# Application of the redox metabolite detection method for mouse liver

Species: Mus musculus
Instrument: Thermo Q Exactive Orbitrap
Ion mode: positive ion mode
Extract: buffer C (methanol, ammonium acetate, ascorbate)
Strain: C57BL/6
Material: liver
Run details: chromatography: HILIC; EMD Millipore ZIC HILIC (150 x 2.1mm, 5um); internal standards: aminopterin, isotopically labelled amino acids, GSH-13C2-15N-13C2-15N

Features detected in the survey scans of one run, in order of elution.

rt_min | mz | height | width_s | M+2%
10.14 | 200.165 | 2.7e4 | 9 | -
10.18 | 511.097 | 2.0e5 | 15 | -
10.18 | 652.052 | 1.9e5 | 15 | -
10.18 | 188.055 | 1.0e5 | 13 | -
10.18 | 381.100 | 7.7e4 | 18 | -
10.18 | 227.064 | 7.0e4 | 15 | -
10.18 | 112.051 | 6.1e4 | 15 | -
10.18 | 646.039 | 6.0e4 | 15 | -
10.18 | 174.040 | 4.3e4 | 17 | -
10.18 | 674.033 | 4.1e4 | 11 | -
10.18 | 170.129 | 3.8e4 | 20 | -
10.18 | 187.079 | 3.6e4 | 9 | -
10.18 | 327.252 | 3.5e4 | 20 | -
10.21 | 280.103 | 4.9e4 | 33 | -
10.21 | 182.058 | 4.9e4 | 13 | -
10.21 | 428.176 | 4.5e4 | 9 | -
10.21 | 431.384 | 3.4e4 | 22 | -
10.21 | 615.154 | 3.3e4 | 9 | -
10.21 | 139.112 | 3.1e4 | 37 | -
10.21 | 361.366 | 3.0e4 | 26 | -
10.21 | 131.118 | 2.9e4 | 13 | -
10.25 | 365.105 | 2.7e5 | 30 | -
10.25 | 260.053 | 8.9e4 | 13 | -
10.25 | 450.158 | 7.5e4 | 11 | -
10.25 | 273.119 | 4.6e4 | 15 | -
10.25 | 381.079 | 4.2e4 | 18 | -
10.25 | 228.018 | 4.1e4 | 9 | -
10.25 | 214.969 | 4.0e4 | 11 | -
10.25 | 269.044 | 3.8e4 | 9 | -
10.25 | 167.107 | 3.7e4 | 50 | -
10.25 | 472.001 | 3.5e4 | 9 | -
10.25 | 294.227 | 3.4e4 | 18 | -
10.25 | 469.017 | 3.4e4 | 18 | -
10.25 | 417.040 | 3.2e4 | 57 | -
10.25 | 82.014 | 3.0e4 | 20 | -
10.25 | 158.056 | 2.9e4 | 13 | -
10.29 | 172.072 | 1.8e5 | 18 | -
10.29 | 174.998 | 1.4e5 | 18 | -
10.29 | 156.987 | 1.1e5 | 20 | -
10.29 | 191.066 | 1.0e5 | 15 | -
10.29 | 236.998 | 9.7e4 | 15 | -
10.29 | 451.007 | 7.2e4 | 18 | -
10.29 | 251.034 | 7.1e4 | 20 | -
10.29 | 126.103 | 5.6e4 | 24 | -
10.29 | 144.987 | 5.5e4 | 18 | -
10.29 | 251.070 | 3.2e4 | 11 | -
10.29 | 382.990 | 3.1e4 | 9 | -
10.29 | 282.118 | 2.8e4 | 11 | -
10.29 | 75.094 | 2.4e4 | 11 | -
10.32 | 231.097 | 2.0e5 | 15 | -
10.32 | 255.008 | 1.8e5 | 22 | -
10.32 | 262.103 | 1.2e5 | 18 | -
10.32 | 439.142 | 9.5e4 | 15 | -
10.32 | 235.056 | 5.1e4 | 20 | -
10.32 | 332.156 | 4.2e4 | 13 | -
10.32 | 151.112 | 3.9e4 | 64 | -
10.32 | 261.144 | 3.8e4 | 13 | -
10.32 | 358.980 | 3.8e4 | 15 | -
10.32 | 101.060 | 3.7e4 | 48 | -
10.32 | 468.390 | 3.6e4 | 22 | -
10.32 | 293.990 | 3.4e4 | 18 | -
10.32 | 206.067 | 3.3e4 | 22 | -
10.32 | 758.220 | 3.3e4 | 33 | -
10.32 | 255.064 | 3.3e4 | 13 | -
10.32 | 116.107 | 2.9e4 | 20 | -
10.32 | 168.123 | 2.7e4 | 35 | -
10.32 | 117.139 | 2.6e4 | 11 | -
10.36 | 139.018 | 1.5e5 | 53 | -
10.36 | 387.010 | 6.8e4 | 15 | -
10.36 | 196.980 | 6.1e4 | 18 | -
10.36 | 585.046 | 5.1e4 | 11 | -
10.36 | 292.114 | 4.8e4 | 18 | -
10.36 | 233.067 | 4.4e4 | 13 | -
10.36 | 187.071 | 4.2e4 | 11 | -
10.36 | 284.085 | 4.0e4 | 15 | -
10.36 | 156.138 | 3.4e4 | 42 | -
10.36 | 186.149 | 3.4e4 | 11 | -
10.36 | 117.102 | 3.2e4 | 37 | -
10.36 | 185.154 | 2.9e4 | 9 | -
10.36 | 178.036 | 2.8e4 | 11 | -
10.36 | 408.992 | 2.6e4 | 9 | -
10.40 | 697.101 | 1.7e5 | 11 | -
10.40 | 719.083 | 1.2e5 | 11 | -
10.40 | 275.171 | 9.5e4 | 13 | -
10.40 | 235.092 | 7.3e4 | 20 | -
10.40 | 427.031 | 6.1e4 | 13 | -
10.40 | 449.013 | 4.8e4 | 13 | -
10.40 | 741.066 | 4.5e4 | 9 | -
10.40 | 415.211 | 4.0e4 | 26 | -
10.40 | 607.028 | 3.8e4 | 9 | -
10.40 | 394.112 | 3.6e4 | 11 | -
10.40 | 177.055 | 3.2e4 | 48 | -
10.40 | 121.040 | 2.9e4 | 28 | -
10.40 | 141.139 | 2.8e4 | 26 | -
10.40 | 158.118 | 2.8e4 | 11 | -
10.40 | 297.058 | 2.4e4 | 11 | -
10.40 | 244.191 | 2.3e4 | 24 | -
10.43 | 128.954 | 1.7e5 | 15 | -
10.43 | 319.150 | 1.6e5 | 13 | -
10.43 | 364.121 | 1.4e5 | 11 | -
